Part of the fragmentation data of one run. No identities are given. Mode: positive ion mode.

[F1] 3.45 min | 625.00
strong (>30%): 191.079 347.122 394.231
medium (5-30%): 91.055 112.112 147.045 172.072 184.074 279.095 307.129 325.140 348.125 392.215 539.268

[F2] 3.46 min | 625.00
strong (>30%): 191.077 347.122 394.232
medium (5-30%): 91.055 112.112 172.073 184.074 216.089 233.028 279.095 300.110 392.215 433.205 539.267

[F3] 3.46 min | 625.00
strong (>30%): 191.074 347.122 392.215 394.231
medium (5-30%): 91.055 112.112 150.056 172.072 184.074 233.028 275.147 423.091 433.205 539.266

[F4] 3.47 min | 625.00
strong (>30%): 91.054 112.113 172.072 191.072 275.147 394.231
medium (5-30%): 147.044 150.056 184.074 392.215 423.092 433.204 506.331 539.267

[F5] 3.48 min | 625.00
strong (>30%): 91.055 172.072 191.071 275.147 394.231
medium (5-30%): 107.050 111.054 112.112 150.055 184.074 395.235 433.204 506.331 539.267

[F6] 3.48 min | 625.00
strong (>30%): 112.113 172.073 184.074 191.071 394.231 433.204
medium (5-30%): 91.055 107.051 111.055 150.055 275.147 395.235 506.331 539.268

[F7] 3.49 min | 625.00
strong (>30%): 184.074 191.070 394.232
medium (5-30%): 91.055 107.051 111.055 112.112 150.055 172.073 287.111 395.234 433.205 506.331 539.267

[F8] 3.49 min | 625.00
strong (>30%): 394.231
medium (5-30%): 91.055 107.051 111.055 112.113 150.055 172.072 184.074 191.071 287.111 395.235 433.204 506.332 539.267

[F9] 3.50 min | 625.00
strong (>30%): 394.231
medium (5-30%): 91.055 107.051 112.113 150.055 172.072 184.074 191.071 287.111 330.209 395.234 433.205 506.331 539.268

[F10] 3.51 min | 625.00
strong (>30%): 394.232
medium (5-30%): 91.054 95.086 107.051 112.113 172.073 184.074 191.071 287.111 330.209 395.235 433.205 506.332 539.267

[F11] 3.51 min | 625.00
strong (>30%): 191.070 394.231
medium (5-30%): 91.054 95.086 107.051 112.112 147.045 172.072 184.074 287.111 395.234 433.205 506.332 539.267

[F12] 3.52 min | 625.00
strong (>30%): 191.070 394.231 433.204
medium (5-30%): 91.055 95.086 107.050 112.113 147.045 172.072 184.075 287.111 395.233 506.332 539.268

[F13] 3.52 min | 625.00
strong (>30%): 112.112 191.070 394.231
medium (5-30%): 91.054 147.045 172.072 184.074 287.111 330.206 395.234 400.207 433.204 506.331 539.266

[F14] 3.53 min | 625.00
strong (>30%): 112.112 191.070 394.231 433.204
medium (5-30%): 91.054 147.045 172.072 184.074 287.111 330.206 395.234 407.189 506.331 539.268

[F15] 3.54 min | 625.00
strong (>30%): 112.112 191.070 287.110 394.231 433.204 506.331
medium (5-30%): 91.055 120.081 172.072 223.087 330.206 395.235 407.189 539.267

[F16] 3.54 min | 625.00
strong (>30%): 112.113 191.070 287.111 394.231 433.204
medium (5-30%): 91.055 120.081 172.072 223.087 289.163 395.233 407.189 506.330 539.267

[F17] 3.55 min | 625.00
strong (>30%): 394.231 433.205
medium (5-30%): 91.054 112.112 120.081 172.073 191.071 223.087 287.111 393.208 395.234 407.189 506.332 539.268

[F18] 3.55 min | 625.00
strong (>30%): 394.231
medium (5-30%): 91.055 114.092 120.082 172.072 191.071 223.087 287.110 393.208 395.234 407.189 433.205 506.331 539.267

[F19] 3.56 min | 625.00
strong (>30%): 394.231
medium (5-30%): 91.055 114.092 134.060 172.072 184.074 191.071 223.088 287.111 393.209 395.234 407.189 506.331 539.268

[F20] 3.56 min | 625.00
strong (>30%): 393.209 394.230
medium (5-30%): 91.054 120.081 134.060 147.045 172.072 184.074 191.070 287.110 395.233 407.188 506.331 539.267

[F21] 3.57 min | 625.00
strong (>30%): 393.209 394.228 407.189
medium (5-30%): 91.054 107.050 120.081 134.061 147.045 172.072 184.074 191.071 395.232 506.332 539.268

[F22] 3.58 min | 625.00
strong (>30%): 393.210 394.226
medium (5-30%): 91.055 120.081 134.060 147.045 172.072 184.074 191.071 395.230 407.188 409.185 506.331 539.267

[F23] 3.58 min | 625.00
strong (>30%): 393.209 394.225
medium (5-30%): 91.055 120.081 147.045 172.072 184.074 191.071 395.229 407.189 409.185 506.331
weak (<5%): 233.028 539.268

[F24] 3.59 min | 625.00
strong (>30%): 393.209 394.225
medium (5-30%): 91.054 147.045 184.074 191.071 395.229 407.188 409.183 506.332
weak (<5%): 120.081 172.072 233.028 471.355

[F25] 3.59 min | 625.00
strong (>30%): 393.210 394.226
medium (5-30%): 91.055 147.045 184.073 191.071 395.230 407.189 409.185 471.354 506.331 507.335
weak (<5%): 119.049 164.072

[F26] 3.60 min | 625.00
strong (>30%): 393.210 394.225
medium (5-30%): 91.055 147.045 164.071 184.074 191.071 395.229 407.189 409.184 506.332 507.335
weak (<5%): 119.050 471.354

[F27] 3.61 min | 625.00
strong (>30%): 393.210 394.224
medium (5-30%): 91.055 147.045 184.074 191.071 395.226 407.188 409.183 506.332
weak (<5%): 133.087 164.071 393.411 507.335

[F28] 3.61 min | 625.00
strong (>30%): 393.210 394.221
medium (5-30%): 91.055 147.045 184.074 191.071 407.189 409.183 506.331
weak (<5%): 120.081 133.086 393.410 395.225 507.334

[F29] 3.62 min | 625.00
strong (>30%): 393.210
medium (5-30%): 91.055 120.081 184.074 191.071 394.221 395.224 407.189 409.183 506.332
weak (<5%): 133.087 147.045 393.410 507.335

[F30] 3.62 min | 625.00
strong (>30%): 393.209 394.223
medium (5-30%): 120.081 184.074 191.071 395.225 407.188 409.183 506.331
weak (<5%): 91.055 104.107 133.086 393.410 507.334

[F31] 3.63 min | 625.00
strong (>30%): 393.209 394.225
medium (5-30%): 104.107 120.081 184.074 191.071 395.228 407.188 409.183 428.205 506.331
weak (<5%): 91.055 133.086 393.410

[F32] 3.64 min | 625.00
strong (>30%): 393.210 394.223
medium (5-30%): 104.108 120.081 133.086 184.074 191.071 395.227 407.189 409.184 428.205 506.331
weak (<5%): 89.060 410.194

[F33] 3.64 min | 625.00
strong (>30%): 393.209 394.219
medium (5-30%): 104.108 184.074 395.224 407.189 409.183
weak (<5%): 89.060 133.086 191.071 428.205 506.331

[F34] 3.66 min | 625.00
strong (>30%): 191.071 393.209
medium (5-30%): 91.054 148.052 163.076 184.074 233.027 362.241 394.214 407.188 409.183 423.090 506.331
weak (<5%): 172.072

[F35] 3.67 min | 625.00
strong (>30%): 191.071 233.027 393.206 423.090
medium (5-30%): 91.055 147.045 148.052 163.076 172.072 184.074 192.074 362.241 394.214 506.331

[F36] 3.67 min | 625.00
strong (>30%): 191.071 233.028 423.091 506.331
medium (5-30%): 91.054 119.050 147.045 148.052 163.075 172.072 362.242 393.189 393.210 583.293

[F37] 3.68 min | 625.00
strong (>30%): 191.071 233.028 423.090 506.331
medium (5-30%): 91.055 112.112 119.050 147.044 148.053 163.076 172.073 184.074 493.299 583.292

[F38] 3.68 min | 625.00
strong (>30%): 91.054 191.071 233.027 423.090 506.330
medium (5-30%): 112.112 148.053 163.075 172.073 184.074 289.163 477.229 493.299 583.293

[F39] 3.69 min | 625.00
strong (>30%): 191.071 506.331
medium (5-30%): 91.055 172.073 233.027 273.131 289.162 301.126 328.191 423.090 477.230 493.299 507.334 583.292

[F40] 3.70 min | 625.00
strong (>30%): 328.191 506.331
medium (5-30%): 91.054 147.045 172.074 191.071 287.111 289.162 301.126 303.141 477.231 493.298 507.335 583.293

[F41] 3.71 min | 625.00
strong (>30%): 328.191 506.331
medium (5-30%): 91.055 112.113 147.045 172.074 191.071 287.111 289.163 303.142 329.194 477.230 493.300 507.334

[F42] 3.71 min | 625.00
strong (>30%): 172.074 287.111 328.191 477.230 506.330
medium (5-30%): 91.054 112.112 184.074 191.071 303.142 329.194 493.299 507.332 583.293

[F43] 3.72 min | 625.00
strong (>30%): 172.074 191.072 287.111 328.191 477.231 493.300 506.330
medium (5-30%): 91.054 112.113 184.074 303.142 329.194 431.189 583.295

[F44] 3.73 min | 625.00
strong (>30%): 91.054 112.112 172.074 184.073 191.073 279.096 287.110 328.191 431.188 477.231 491.165 493.300 506.330 583.292

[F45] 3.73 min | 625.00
strong (>30%): 91.054 191.073 477.230 493.299 506.331
medium (5-30%): 112.112 172.073 184.074 328.190 347.168 431.189 491.166 507.333 583.293

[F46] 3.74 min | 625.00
strong (>30%): 477.230 506.331
medium (5-30%): 91.055 112.112 147.045 172.072 184.074 191.073 347.168 431.189 491.167 493.300 507.334 583.293

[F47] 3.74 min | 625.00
strong (>30%): 191.072 477.231 506.331
medium (5-30%): 91.055 112.112 126.055 147.045 149.024 172.072 184.074 347.168 493.300 507.333 583.293

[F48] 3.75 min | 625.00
strong (>30%): 91.055 112.113 126.056 172.072 184.074 191.071 347.168 477.231 506.331
medium (5-30%): 147.045 149.024 201.047 279.094 583.293

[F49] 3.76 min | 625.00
strong (>30%): 91.054 126.055 184.074 191.072 477.231 506.330
medium (5-30%): 112.112 147.045 172.072 319.173 347.168 451.215 478.237 493.299

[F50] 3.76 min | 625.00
strong (>30%): 126.055 184.073 191.071 319.173 477.231
medium (5-30%): 91.055 104.107 112.112 147.045 172.072 347.168 451.215 478.235 493.300

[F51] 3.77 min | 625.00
strong (>30%): 91.054 104.107 112.113 126.055 172.073 184.074 191.071 319.173 347.168 451.215 477.231
medium (5-30%): 147.045 194.082 437.235

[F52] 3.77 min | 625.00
strong (>30%): 91.055 104.107 112.113 172.073 184.074 191.071 194.082 279.095 347.169 437.235 451.215 477.231 484.231 493.299

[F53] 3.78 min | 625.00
strong (>30%): 91.055 184.074 191.071 194.082 347.168 437.236 451.215
medium (5-30%): 104.107 112.112 147.045 172.072 438.239 477.231 493.299

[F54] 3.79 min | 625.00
strong (>30%): 437.236 451.215
medium (5-30%): 91.055 112.112 147.045 172.072 184.074 191.071 194.081 279.095 333.189 347.168 438.240 493.300

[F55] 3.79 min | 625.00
strong (>30%): 437.236
medium (5-30%): 91.055 112.112 147.044 172.072 184.074 191.072 194.082 279.095 347.169 438.240 451.215 453.211 493.300

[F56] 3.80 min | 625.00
strong (>30%): 437.236
medium (5-30%): 91.054 112.112 147.045 191.070 347.168 438.239 451.215 453.211 493.300
weak (<5%): 133.086 172.073 184.074 333.189

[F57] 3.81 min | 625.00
strong (>30%): 437.236
medium (5-30%): 91.055 112.112 191.071 333.188 347.169 438.239 451.214 453.211 493.300
weak (<5%): 133.087 147.045 172.072 437.448

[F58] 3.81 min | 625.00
strong (>30%): 437.236
medium (5-30%): 191.071 333.189 438.239 451.215 453.211
weak (<5%): 91.055 112.113 133.087 147.045 172.073 347.167 437.448 493.299

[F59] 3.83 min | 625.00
strong (>30%): 437.236
medium (5-30%): 91.054 191.071 438.240 451.215 453.210
weak (<5%): 133.086 147.045 233.028 437.448

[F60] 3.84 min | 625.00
strong (>30%): 437.236
medium (5-30%): 91.054 191.071 438.240 451.214 453.210
weak (<5%): 119.050 133.086 147.045 163.076 233.028 423.090 437.448 439.241

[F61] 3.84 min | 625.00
strong (>30%): 437.236
medium (5-30%): 91.055 191.071 233.028 438.240 451.215 453.210
weak (<5%): 133.086 147.045 148.052 163.077 423.091 437.448 439.242

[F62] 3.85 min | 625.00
strong (>30%): 437.236
medium (5-30%): 91.054 133.086 191.071 233.028 438.242 451.215 453.210
weak (<5%): 89.060 147.045 163.076 415.254 423.090 439.247

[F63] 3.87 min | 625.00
strong (>30%): 437.236
medium (5-30%): 91.055 147.045 164.071 438.239 451.215 453.209 507.316
weak (<5%): 107.050 133.087 135.081 148.076 172.072 191.071

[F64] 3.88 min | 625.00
strong (>30%): 91.055 437.235
medium (5-30%): 107.050 135.081 147.045 148.076 172.073 279.095 347.168 395.215 438.239 451.214 507.316 619.416

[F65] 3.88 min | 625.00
strong (>30%): 91.055 107.050 150.092 192.102 395.215 437.214 437.233 507.316
medium (5-30%): 147.045 166.123 172.072 347.168 521.257 619.415

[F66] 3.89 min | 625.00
strong (>30%): 91.055 150.092 192.103 395.216 437.204 507.315 521.258 619.416
medium (5-30%): 107.049 135.081 166.122 170.117 172.072 392.171

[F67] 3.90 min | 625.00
strong (>30%): 91.055 150.092 192.102 392.170 395.216 437.202 507.315 521.257 619.415
medium (5-30%): 135.081 170.117 172.072 279.094 508.317

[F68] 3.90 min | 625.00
strong (>30%): 91.054 150.091 192.102 392.171 395.215 437.200 507.316 521.257 619.415
medium (5-30%): 135.081 170.117 172.073 508.318 600.279

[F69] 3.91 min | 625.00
strong (>30%): 91.055 192.103 507.316 521.257
medium (5-30%): 148.076 150.091 170.118 172.073 392.172 395.215 437.201 508.318 600.279 619.416

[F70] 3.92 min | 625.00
strong (>30%): 91.055 192.102 507.316 521.257
medium (5-30%): 109.101 148.076 150.091 170.118 172.072 392.171 395.216 437.200 508.318 619.416

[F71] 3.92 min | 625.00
strong (>30%): 91.055 192.103 507.316 521.257
medium (5-30%): 148.076 150.092 170.118 172.072 184.134 265.191 392.171 395.215 508.318 619.415

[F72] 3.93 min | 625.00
strong (>30%): 91.055 192.102 395.216 507.316 521.258 619.416
medium (5-30%): 148.076 150.092 165.070 170.118 184.134 265.192 392.172 508.318

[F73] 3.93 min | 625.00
strong (>30%): 91.055 192.102 395.215 507.315 521.257 619.415
medium (5-30%): 148.076 165.071 170.118 172.073 184.134 392.172 396.218 508.318

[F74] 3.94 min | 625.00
strong (>30%): 91.055 395.216 507.316 521.257 619.416
medium (5-30%): 165.070 170.118 172.073 184.134 216.066 274.181 392.171 508.319 620.419

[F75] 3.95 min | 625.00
strong (>30%): 91.055 170.118 395.216 507.316 521.258 619.416
medium (5-30%): 85.029 109.101 184.134 216.066 270.207 274.181 347.169 508.318

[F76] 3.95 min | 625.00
strong (>30%): 170.118 395.216 507.316 521.257 619.416
medium (5-30%): 85.029 91.055 100.113 109.101 184.134 216.067 270.207 274.181 508.318

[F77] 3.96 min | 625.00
strong (>30%): 507.315 521.257 619.415
medium (5-30%): 85.029 91.054 100.112 109.101 170.118 184.134 270.207 274.180 333.188 395.215 508.318

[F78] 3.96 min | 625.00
strong (>30%): 507.316
medium (5-30%): 85.029 91.055 100.113 109.102 170.118 184.134 333.189 347.168 395.216 508.318 521.258 619.416 620.419

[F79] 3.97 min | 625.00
strong (>30%): 507.315
medium (5-30%): 85.029 91.055 100.112 184.133 333.188 347.168 395.215 481.259 495.240 508.318 521.257 619.415 620.417

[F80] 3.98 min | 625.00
strong (>30%): 507.315
medium (5-30%): 91.054 114.092 184.134 333.189 347.168 391.194 395.215 481.261 491.165 495.241 505.209 508.318 619.415

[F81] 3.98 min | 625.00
strong (>30%): 395.215 481.262 507.315
medium (5-30%): 91.054 321.095 333.188 347.168 391.194 482.264 491.164 495.242 505.208 508.318 619.415

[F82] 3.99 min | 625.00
strong (>30%): 395.215 481.262 507.315
medium (5-30%): 91.054 191.077 321.095 333.189 347.168 391.194 482.265 491.164 495.242 508.318 619.415

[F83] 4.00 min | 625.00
strong (>30%): 481.262 507.315
medium (5-30%): 91.055 191.077 333.188 347.167 391.193 395.215 482.265 491.164 495.241 497.237 508.317 619.415

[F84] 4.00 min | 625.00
strong (>30%): 481.262 507.315
medium (5-30%): 91.055 191.077 321.095 333.188 347.168 395.215 482.265 491.164 495.241 497.237 508.318 619.415

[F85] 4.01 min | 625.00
strong (>30%): 481.262 507.315
medium (5-30%): 91.055 333.188 429.163 482.266 491.164 495.241 497.236 508.319 619.415
weak (<5%): 161.060 191.076 321.095

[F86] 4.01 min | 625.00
strong (>30%): 481.262 507.315
medium (5-30%): 482.266 491.164 495.241 497.237 508.318 619.415
weak (<5%): 91.055 161.060 191.077 333.188 429.164 483.268

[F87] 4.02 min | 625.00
strong (>30%): 481.262 507.316
medium (5-30%): 482.266 491.164 495.241 497.237 508.319 619.416
weak (<5%): 91.055 161.060 347.168 429.164 483.268 620.418

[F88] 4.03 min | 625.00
strong (>30%): 481.262 507.315
medium (5-30%): 482.266 491.165 495.242 497.236 508.319 619.416
weak (<5%): 161.060 321.096 336.226 347.168 391.194 620.418

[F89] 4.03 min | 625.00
strong (>30%): 481.262 507.315
medium (5-30%): 336.225 391.194 482.266 491.164 495.242 497.237 508.318 619.415
weak (<5%): 133.075 161.060 321.095 620.418

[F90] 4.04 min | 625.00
strong (>30%): 481.262
medium (5-30%): 482.265 491.164 495.241 497.236 507.315 508.318 619.415
weak (<5%): 133.074 161.060 321.094 336.225 391.193 483.267

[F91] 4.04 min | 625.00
strong (>30%): 481.262
medium (5-30%): 133.076 321.095 482.266 491.164 495.242 497.236 507.315 619.416
weak (<5%): 161.060 336.226 429.164 459.280 508.318

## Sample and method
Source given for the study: cover crops
Study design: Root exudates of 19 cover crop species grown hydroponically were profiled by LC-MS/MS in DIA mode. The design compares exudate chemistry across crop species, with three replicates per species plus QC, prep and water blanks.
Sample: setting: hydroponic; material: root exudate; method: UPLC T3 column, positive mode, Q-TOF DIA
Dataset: CoverCrop RootExudates LCMS/MS DIA
Tags: cover crops, root exudates
MassIVE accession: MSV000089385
